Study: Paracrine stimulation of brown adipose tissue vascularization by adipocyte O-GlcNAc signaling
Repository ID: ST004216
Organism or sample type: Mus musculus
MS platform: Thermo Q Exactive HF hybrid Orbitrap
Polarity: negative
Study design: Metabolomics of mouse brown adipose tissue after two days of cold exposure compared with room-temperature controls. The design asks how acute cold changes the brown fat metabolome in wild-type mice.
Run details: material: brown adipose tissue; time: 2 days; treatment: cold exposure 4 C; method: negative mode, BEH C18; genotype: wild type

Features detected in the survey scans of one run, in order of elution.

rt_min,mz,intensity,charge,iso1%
9.20,337.1995,3.3e5,1,17
9.20,354.1897,2.1e5,1,15
9.20,685.2629,8.9e4,1,30
9.20,405.1870,6.4e4,-,-
9.20,327.1706,3.9e4,-,-
9.20,753.2514,3.9e4,-,-
9.20,305.1890,2.7e4,-,-
9.20,341.2138,2.2e4,-,-
9.20,473.1740,2.1e4,-,-
9.20,273.1858,1.7e4,-,-
9.21,353.2002,2.6e5,1,17
9.21,455.2412,7.0e4,-,-
9.21,277.1225,2.5e4,-,-
9.21,661.2616,1.9e4,-,-
9.22,542.2514,3.2e4,-,-
9.22,560.2997,1.7e4,-,-
9.22,493.2502,1.7e4,-,-
9.22,327.1635,1.6e4,-,-
9.23,481.2568,1.3e5,-,-
9.23,174.0020,4.7e4,-,-
9.23,496.3039,4.5e4,-,-
9.23,518.2517,1.9e4,-,-
9.23,692.2844,1.4e4,-,-
9.24,402.2319,1.8e5,1,23
9.24,472.2467,3.6e4,-,-
9.24,529.2564,2.9e4,-,-
9.24,328.9455,1.7e4,-,-
9.24,413.2478,1.6e4,-,-
9.24,417.2855,1.4e4,-,-
9.25,505.2565,1.4e5,1,30
9.25,129.9758,1.2e5,-,-
9.25,205.1961,6.4e4,-,-
9.25,316.9477,6.3e4,-,-
9.25,288.9527,6.1e4,-,-
9.25,220.9654,5.8e4,-,-
9.25,317.1732,5.5e4,-,-
9.25,356.9404,3.5e4,-,-
9.25,339.2151,2.7e4,-,-
9.25,385.1608,2.0e4,-,-
9.25,424.9277,1.9e4,-,-
9.25,393.2680,1.7e4,-,-
9.26,360.2213,2.6e5,1,16
9.26,257.2120,1.1e5,1,16
9.26,593.1606,4.3e4,1,41
9.26,238.9316,2.7e4,-,-
9.26,278.9239,2.0e4,-,-
9.28,397.2264,1.9e5,1,17
9.28,536.2984,6.8e4,1,27
9.28,484.3275,3.7e4,1,24
9.28,220.1467,3.3e4,-,-
9.28,104.9539,3.3e4,-,-
9.28,367.2444,3.2e4,-,-
9.28,514.3165,1.9e4,1,38
9.28,261.1857,1.6e4,-,-
9.29,471.3475,4.3e4,1,34
9.29,305.2121,4.0e4,-,-
9.29,489.2135,3.1e4,-,-
9.29,506.2035,1.8e4,-,-
9.29,105.3084,1.4e4,-,-
9.29,569.2736,3.3e5,1,25
9.29,410.1617,8.6e4,-,-
9.29,461.1588,6.8e4,-,-
9.29,448.2466,6.0e4,1,25
9.29,637.2618,1.4e4,-,-
9.30,321.2434,6.8e4,-,-
9.30,408.2755,2.2e4,-,-
9.30,339.2540,1.9e4,-,-
9.30,896.5659,1.5e4,1,61
9.32,441.2525,1.3e5,1,19
9.32,512.2987,9.0e4,1,22
9.32,454.2360,4.4e4,-,-
9.32,870.5514,2.1e4,-,-
9.32,331.1951,1.9e4,-,-
9.32,494.2517,1.8e4,-,-
9.33,317.1733,8.3e4,-,-
9.33,385.1608,2.9e4,-,-
9.33,133.9918,1.9e4,-,-
9.34,293.2121,4.8e4,-,-
9.34,365.2697,4.6e4,-,-
9.34,485.2782,3.8e4,-,-
9.34,424.2469,2.1e4,-,-
9.35,687.2787,2.4e5,1,32
9.35,311.2589,9.7e4,1,19
9.35,154.8245,9.5e4,-,-
9.35,755.2676,8.0e4,-,-
9.35,643.2903,7.3e4,-,-
9.35,677.2501,3.4e4,-,-
9.35,354.2104,2.9e4,-,-
9.35,823.2540,2.9e4,-,-
9.35,315.0482,2.7e4,-,-
9.35,627.5038,2.1e4,-,-
9.35,333.2200,2.0e4,-,-
9.35,322.2466,1.5e4,-,-
9.35,127.0401,1.4e4,-,-
9.36,73.8083,3.3e5,-,-
9.36,380.2053,1.7e5,1,21
9.36,663.2770,1.4e5,1,35
9.36,431.2025,1.1e5,-,-
9.36,586.3154,1.0e5,1,40
9.36,599.4484,9.9e4,-,-
